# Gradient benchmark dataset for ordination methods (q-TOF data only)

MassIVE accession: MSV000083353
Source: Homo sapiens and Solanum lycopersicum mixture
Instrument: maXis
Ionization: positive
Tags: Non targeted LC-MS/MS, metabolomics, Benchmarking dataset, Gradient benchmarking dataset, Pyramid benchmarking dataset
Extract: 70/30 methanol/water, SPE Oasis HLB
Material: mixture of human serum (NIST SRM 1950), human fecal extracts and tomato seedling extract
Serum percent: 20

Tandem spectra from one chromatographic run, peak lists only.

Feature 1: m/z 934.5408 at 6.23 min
129.1008 (23)
187.1072 (100)
203.1374 (12)
209.0904 (15)
290.0809 (35)
387.1347 (47)
472.2201 (14)
481.2737 (12)
494.3234 (13)
499.2874 (13)
500.2174 (48)
501.2244 (14)
613.2928 (19)
684.3353 (22)

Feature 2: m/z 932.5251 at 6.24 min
136.0736 (9)
171.1157 (8)
187.1075 (100)
188.1106 (16)
209.0894 (15)
290.0795 (12)
298.1431 (9)
316.1497 (9)
359.1439 (8)
387.1332 (21)
499.2892 (10)
500.2215 (32)
501.2216 (8)
613.2940 (17)

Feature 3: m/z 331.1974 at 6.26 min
173.0577 (20)
187.0725 (10)
191.1056 (26)
197.0946 (23)
200.0816 (10)
215.1061 (100)
216.1102 (21)
217.1244 (11)
225.1275 (30)
229.1231 (15)
243.1370 (21)
267.1746 (36)
285.1847 (34)
286.1846 (10)

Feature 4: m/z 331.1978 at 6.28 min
173.0598 (20)
191.1064 (26)
197.0955 (24)
203.1062 (12)
205.1223 (10)
215.1067 (100)
216.1098 (16)
217.1221 (10)
225.1269 (28)
229.1221 (16)
243.1381 (24)
267.1739 (34)
285.1849 (45)
286.1886 (11)

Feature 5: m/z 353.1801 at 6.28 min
93.0656 (6)
95.0864 (9)
107.0828 (6)
119.0805 (7)
131.0836 (12)
159.1173 (6)
163.0965 (6)
225.1600 (6)
236.2339 (6)
307.1162 (7)
307.1669 (100)
308.1720 (17)
309.1761 (6)
311.9475 (7)

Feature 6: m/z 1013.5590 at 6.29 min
307.1649 (2)
353.1721 (100)
354.1752 (20)
355.1779 (2)
371.1812 (11)
372.1853 (3)
683.3588 (4)

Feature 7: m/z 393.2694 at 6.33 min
147.1174 (23)
149.0149 (19)
163.0810 (16)
191.0509 (18)
207.1097 (33)
215.1109 (22)
234.2172 (17)
247.0816 (16)
307.1649 (57)
308.1880 (24)
353.1763 (100)
354.1700 (45)
391.2489 (18)

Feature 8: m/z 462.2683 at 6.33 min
120.9684 (8)
149.0966 (5)
154.9400 (5)
190.9633 (6)
195.0023 (21)
228.9776 (5)
299.2582 (63)
300.2601 (8)
339.2493 (6)
401.2100 (11)
402.2117 (6)
419.2179 (100)
420.2187 (18)
435.1868 (6)

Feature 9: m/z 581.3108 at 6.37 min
95.0833 (18)
107.0853 (13)
109.0998 (18)
121.0996 (16)
123.1145 (16)
135.1181 (13)
149.1329 (15)
163.1472 (13)
188.0703 (20)
245.2254 (74)
263.2359 (100)
264.2407 (23)
337.2712 (48)
338.2809 (16)

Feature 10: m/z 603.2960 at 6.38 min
140.0726 (4)
149.0170 (6)
212.9854 (4)
214.0472 (6)
230.9903 (11)
249.0061 (10)
319.1960 (4)
341.0591 (7)
377.2673 (100)
378.2663 (23)
413.2720 (5)
480.1221 (4)
558.4605 (4)
585.3657 (4)

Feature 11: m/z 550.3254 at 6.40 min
148.1209 (4)
184.0749 (15)
236.0919 (4)
397.2778 (4)
492.3073 (3)
493.3219 (5)
506.2653 (3)
506.3224 (4)
514.2858 (6)
532.2442 (6)
532.3010 (100)
533.3074 (40)
534.3045 (8)
548.2619 (12)

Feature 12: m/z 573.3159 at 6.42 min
95.0843 (2)
98.9825 (5)
155.0103 (13)
173.0204 (4)
239.2363 (3)
261.0375 (4)
313.2733 (100)
314.2766 (23)
315.2784 (3)
317.0641 (2)
335.0727 (2)

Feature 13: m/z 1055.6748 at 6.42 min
321.2574 (4)
339.2708 (11)
482.3225 (2)
492.3121 (100)
493.3144 (30)
494.3198 (6)
510.3209 (30)
511.3265 (9)
512.3246 (2)
528.3311 (24)
529.3344 (8)

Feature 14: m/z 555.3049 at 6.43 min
98.9831 (18)
109.0986 (5)
155.0095 (100)
156.0120 (6)
184.0704 (10)
239.2365 (13)
240.2395 (8)
313.2755 (23)
314.2761 (13)
317.0633 (8)
339.2660 (5)
534.3126 (5)
546.2289 (5)
552.3248 (10)

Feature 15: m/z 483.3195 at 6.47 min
104.1056 (26)
123.1170 (9)
124.9995 (18)
165.0907 (15)
184.0750 (85)
206.0868 (11)
206.1287 (10)
207.1094 (10)
242.1763 (11)
281.1407 (12)
324.2860 (17)
333.2405 (100)
334.2327 (11)
464.3093 (9)

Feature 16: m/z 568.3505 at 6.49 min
104.1070 (4)
107.0869 (3)
124.9998 (3)
146.9810 (6)
159.1153 (2)
184.0730 (100)
201.0546 (13)
286.1429 (11)
566.3737 (2)
568.3525 (2)

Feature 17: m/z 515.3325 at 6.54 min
95.0840 (37)
107.0851 (19)
121.1017 (24)
131.0852 (20)
135.1156 (34)
149.1324 (35)
161.1310 (22)
173.1350 (18)
187.1463 (18)
243.2095 (30)
261.2212 (100)
262.2246 (28)
335.2582 (29)
515.3348 (19)

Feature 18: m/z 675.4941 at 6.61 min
349.2345 (100)
350.2390 (18)
351.2440 (5)
515.3195 (5)

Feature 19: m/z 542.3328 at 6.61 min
86.0957 (2)
104.1062 (27)
146.9807 (19)
184.0744 (8)
337.2066 (2)
337.2744 (15)
338.2773 (4)
439.2227 (3)
473.1973 (2)
483.2485 (100)
484.2509 (25)
485.2555 (4)
502.3268 (2)

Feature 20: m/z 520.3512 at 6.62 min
86.0952 (2)
104.1059 (16)
124.9989 (5)
184.0729 (100)
185.0762 (5)
258.1105 (2)
337.2739 (3)
502.3293 (3)

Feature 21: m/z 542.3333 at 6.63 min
86.0950 (3)
104.1060 (34)
105.1092 (2)
146.9815 (23)
184.0732 (34)
337.2055 (3)
337.2736 (16)
338.2796 (3)
439.2231 (3)
473.1988 (3)
483.2487 (100)
484.2520 (30)
485.2525 (5)
502.3322 (3)

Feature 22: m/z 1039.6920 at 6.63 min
104.1061 (14)
184.0731 (25)
502.3295 (5)
520.3398 (100)
521.3440 (24)
522.3464 (5)

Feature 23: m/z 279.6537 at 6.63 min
104.1058 (40)
112.9896 (11)
124.9991 (15)
136.9302 (18)
154.9407 (26)
162.9451 (15)
172.9503 (23)
180.9564 (11)
184.0728 (100)
190.9635 (47)
192.9558 (11)
198.9684 (18)
216.9774 (56)
228.9780 (21)

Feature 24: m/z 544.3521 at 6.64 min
86.0952 (2)
104.1059 (22)
124.9989 (5)
146.9813 (3)
184.0730 (100)
185.0768 (6)
258.1111 (2)
337.2745 (2)
483.2482 (12)
484.2519 (4)
526.3292 (3)

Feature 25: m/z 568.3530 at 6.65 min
104.1060 (22)
124.9992 (5)
146.9815 (5)
184.0729 (100)
185.0753 (6)
507.2473 (19)
508.2535 (6)
550.3279 (3)

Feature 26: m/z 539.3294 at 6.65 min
104.1058 (45)
146.9825 (28)
165.0880 (4)
184.0734 (34)
216.9729 (5)
240.0995 (8)
337.2746 (25)
338.2830 (4)
473.1976 (5)
483.1844 (5)
483.2478 (100)
484.2476 (7)
502.3250 (4)
537.3056 (6)

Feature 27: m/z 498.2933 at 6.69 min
95.0859 (7)
98.9841 (12)
123.1168 (5)
144.0795 (13)
155.0106 (16)
173.0192 (13)
184.0744 (13)
239.2376 (7)
280.2649 (5)
313.2750 (100)
314.2758 (29)
325.2716 (4)
326.2726 (10)
393.2316 (4)

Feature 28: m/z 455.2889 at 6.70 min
98.9843 (22)
135.1200 (5)
155.0092 (64)
163.1469 (7)
187.1444 (6)
189.1666 (10)
201.1638 (14)
203.1800 (9)
221.2172 (6)
239.2368 (5)
257.2444 (17)
282.2755 (9)
313.2719 (100)
314.2810 (22)

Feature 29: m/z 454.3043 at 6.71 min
95.0814 (3)
98.9840 (6)
107.0817 (3)
155.0094 (15)
173.0210 (3)
173.1324 (3)
175.1117 (4)
187.1479 (3)
201.1659 (3)
239.2367 (7)
257.2466 (9)
282.2794 (8)
313.2732 (100)
314.2786 (22)

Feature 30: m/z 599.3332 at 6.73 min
155.0103 (19)
173.0220 (8)
247.2491 (3)
264.9690 (4)
265.2506 (11)
270.9938 (3)
300.9895 (7)
335.0674 (3)
339.2907 (100)
340.2932 (35)
476.3201 (4)
595.2413 (4)
596.2557 (8)
597.2526 (5)

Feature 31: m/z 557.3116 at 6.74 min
95.0845 (10)
97.0998 (3)
109.1000 (12)
123.1154 (7)
127.0377 (3)
137.1318 (5)
190.9998 (5)
221.2259 (5)
239.2369 (56)
240.2399 (10)
257.2475 (17)
275.2576 (3)
313.2740 (100)
314.2758 (20)

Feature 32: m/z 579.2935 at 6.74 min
115.0355 (4)
149.0197 (5)
155.0110 (7)
212.9823 (3)
230.9921 (10)
249.0020 (13)
339.2910 (2)
341.0504 (5)
353.2661 (100)
354.2692 (22)
395.2773 (6)
445.2943 (2)
481.3153 (4)
561.2703 (3)

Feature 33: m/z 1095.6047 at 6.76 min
111.0435 (2)
127.0362 (3)
191.0014 (6)
209.0126 (5)
239.2362 (28)
240.2417 (5)
265.0387 (3)
313.2726 (9)
314.2773 (2)
537.3042 (17)
538.3036 (7)
539.2885 (100)
540.2928 (28)
541.2921 (8)

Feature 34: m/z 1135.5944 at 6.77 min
230.9931 (5)
239.2373 (5)
248.9990 (5)
313.2711 (3)
341.0527 (4)
353.2669 (92)
354.2687 (15)
355.2705 (3)
539.2871 (14)
540.2898 (3)
561.2684 (4)
579.2796 (100)
580.2833 (21)
581.2833 (11)

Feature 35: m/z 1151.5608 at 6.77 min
155.0709 (7)
339.2877 (4)
375.0363 (2)
577.2200 (2)
595.1285 (2)
595.2479 (100)
596.2494 (29)
597.2496 (7)
598.2436 (2)
599.2473 (3)
613.2560 (18)
614.2680 (6)
636.2693 (4)
803.2363 (2)

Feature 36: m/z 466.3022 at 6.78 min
98.9822 (11)
109.1018 (11)
121.0995 (8)
147.1161 (9)
151.0756 (72)
155.0105 (20)
177.0922 (8)
184.0766 (9)
191.1059 (19)
294.2787 (13)
325.2717 (100)
326.2760 (21)
348.2562 (17)
381.3258 (8)

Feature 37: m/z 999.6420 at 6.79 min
187.1468 (48)
191.1781 (37)
201.1637 (46)
203.1789 (46)
235.1340 (49)
391.2969 (32)
409.3104 (25)
435.2904 (45)
437.3059 (100)
438.3075 (31)
439.3204 (35)
453.3013 (36)
455.3153 (31)
481.2959 (46)

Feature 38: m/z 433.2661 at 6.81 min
135.0755 (17)
147.1182 (50)
159.1200 (25)
161.1339 (19)
184.0759 (20)
255.2058 (18)
273.2242 (16)
331.2242 (100)
332.2278 (26)
355.2234 (44)
356.2326 (16)
373.2388 (46)
374.2517 (19)
405.2672 (16)

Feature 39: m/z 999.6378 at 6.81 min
173.1311 (21)
187.1482 (38)
189.1632 (26)
201.1629 (43)
235.1329 (70)
391.2994 (39)
409.3125 (21)
419.2957 (22)
435.2909 (21)
437.3064 (100)
438.3082 (33)
453.3011 (30)
455.3148 (39)
481.2936 (33)

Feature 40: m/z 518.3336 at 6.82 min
104.1057 (15)
109.1004 (3)
124.9974 (5)
146.9807 (52)
184.0723 (100)
185.0766 (3)
240.0987 (5)
257.2448 (3)
258.1080 (3)
313.2719 (52)
314.2766 (12)
459.2485 (25)
460.2474 (6)
502.3221 (2)

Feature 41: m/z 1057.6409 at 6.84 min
99.0482 (19)
181.0488 (30)
184.0718 (100)
205.1091 (21)
242.0966 (25)
433.2477 (22)
496.3387 (68)
497.3603 (20)
520.3453 (40)
541.3126 (28)
542.3170 (31)
595.2303 (24)
601.2652 (41)
689.3923 (20)

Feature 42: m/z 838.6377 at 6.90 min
114.0873 (21)
147.1154 (27)
161.1263 (22)
255.2099 (100)
256.2151 (19)
257.2269 (14)
261.2206 (21)
423.2730 (13)
513.3551 (9)
695.4827 (9)
696.4832 (8)
820.5974 (25)
821.6168 (22)
836.6786 (8)

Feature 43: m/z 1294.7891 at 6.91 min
95.0504 (31)
114.0854 (30)
155.0677 (33)
191.0945 (38)
255.2112 (100)
261.2166 (69)
387.2507 (30)
398.3430 (52)
405.2773 (31)
416.3523 (99)
417.3553 (66)
423.2679 (39)
838.6193 (50)
1132.6957 (33)

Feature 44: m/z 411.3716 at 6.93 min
98.9762 (12)
119.0841 (8)
134.9953 (8)
135.0795 (8)
149.0953 (100)
153.0089 (9)
164.1224 (7)
175.1103 (14)
188.1221 (8)
189.1259 (75)
190.1274 (8)
203.1440 (12)
305.1796 (8)
307.1565 (17)

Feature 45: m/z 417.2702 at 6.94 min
93.0667 (17)
110.0707 (13)
113.0620 (14)
156.0771 (21)
213.1630 (13)
241.0986 (15)
256.2163 (12)
296.1560 (24)
315.2270 (100)
316.2347 (15)
324.1523 (17)
357.2376 (17)
398.3395 (14)
399.2498 (16)

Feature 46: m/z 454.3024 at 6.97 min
155.0103 (3)
173.0209 (2)
239.2356 (3)
282.2785 (16)
283.2821 (4)
313.2732 (100)
314.2767 (20)
315.2791 (2)

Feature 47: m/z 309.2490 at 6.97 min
79.0533 (26)
81.0699 (26)
91.0529 (95)
93.0680 (72)
95.0833 (100)
96.0868 (13)
105.0695 (52)
107.0857 (87)
109.1004 (65)
119.0844 (24)
121.1009 (29)
123.1175 (12)
135.1137 (18)
149.1318 (17)

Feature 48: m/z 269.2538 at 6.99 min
91.0541 (15)
93.0681 (25)
95.0847 (38)
107.0845 (21)
109.1022 (13)
118.9175 (15)
121.0991 (22)
136.9305 (45)
154.9399 (10)
172.9521 (33)
190.9342 (11)
190.9626 (100)
192.9545 (9)
228.9769 (13)

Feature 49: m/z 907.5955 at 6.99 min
198.0519 (2)
216.0629 (6)
282.2790 (6)
313.2732 (100)
314.2765 (17)
315.2753 (3)
393.2401 (9)
436.2838 (18)
437.2844 (6)
454.2941 (50)
455.2938 (11)
456.2956 (3)

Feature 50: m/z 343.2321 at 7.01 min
95.0831 (14)
102.0908 (13)
117.0729 (14)
155.0064 (14)
167.0896 (11)
223.0780 (21)
224.1422 (11)
240.2325 (15)
251.0696 (13)
284.2941 (100)

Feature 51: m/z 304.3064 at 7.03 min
91.0536 (49)
93.0702 (4)
107.0825 (4)
119.0846 (17)
131.0791 (4)
133.0964 (4)
149.1322 (4)
161.1357 (5)
173.1332 (4)
189.1649 (8)
190.1645 (4)
212.2379 (100)
213.2384 (8)
229.1941 (7)

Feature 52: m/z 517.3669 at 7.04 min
104.1055 (28)
124.9978 (4)
146.9826 (28)
156.1391 (7)
176.9915 (4)
184.0724 (27)
313.2741 (25)
314.2812 (7)
334.9602 (4)
459.2489 (100)
460.2500 (28)
461.2619 (5)
478.3295 (4)
515.3429 (11)

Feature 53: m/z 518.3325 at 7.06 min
86.0960 (3)
104.1060 (32)
146.9809 (21)
184.0724 (4)
216.9796 (2)
313.2732 (26)
314.2764 (6)
415.2250 (2)
459.2468 (100)
460.2506 (23)
461.2514 (3)
478.3315 (4)
479.3297 (2)

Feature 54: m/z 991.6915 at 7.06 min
104.1056 (9)
184.0728 (19)
478.3289 (5)
496.3394 (100)
497.3431 (26)
498.3465 (4)

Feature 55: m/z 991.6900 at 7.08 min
104.1059 (12)
184.0727 (26)
478.3287 (6)
496.3391 (100)
497.3426 (25)
498.3452 (4)

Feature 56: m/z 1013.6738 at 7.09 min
104.1058 (34)
184.0749 (4)
459.2490 (37)
460.2517 (10)
496.3414 (12)
497.3438 (2)
510.3553 (2)
518.3221 (100)
519.3248 (22)
520.3276 (5)

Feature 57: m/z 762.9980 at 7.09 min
104.1059 (100)
184.0730 (33)
185.0784 (6)
240.1040 (6)
313.2710 (6)
459.2498 (26)
460.2530 (7)
478.3290 (17)
479.3264 (7)
496.3352 (20)
497.3483 (7)
515.3183 (6)
518.3189 (31)
519.3261 (7)

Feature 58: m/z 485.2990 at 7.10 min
95.0843 (4)
98.9836 (11)
109.1001 (2)
155.0102 (14)
173.0224 (6)
239.2392 (4)
313.2737 (100)
314.2782 (20)
315.2798 (3)

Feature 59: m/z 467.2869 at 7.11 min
95.0850 (5)
98.9822 (10)
119.0842 (4)
149.0959 (100)
150.0973 (12)
155.0097 (17)
174.0999 (5)
175.1100 (19)
184.0722 (4)
189.1273 (78)
190.1302 (11)
203.1422 (15)
313.2724 (18)
314.2788 (6)

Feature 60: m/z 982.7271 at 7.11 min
104.1060 (32)
184.0717 (40)
185.0754 (5)
313.2757 (3)
459.2475 (23)
460.2473 (6)
478.3300 (6)
496.3387 (100)
497.3422 (26)
498.3502 (6)
499.3393 (2)
518.3220 (73)
519.3236 (18)
520.3295 (3)
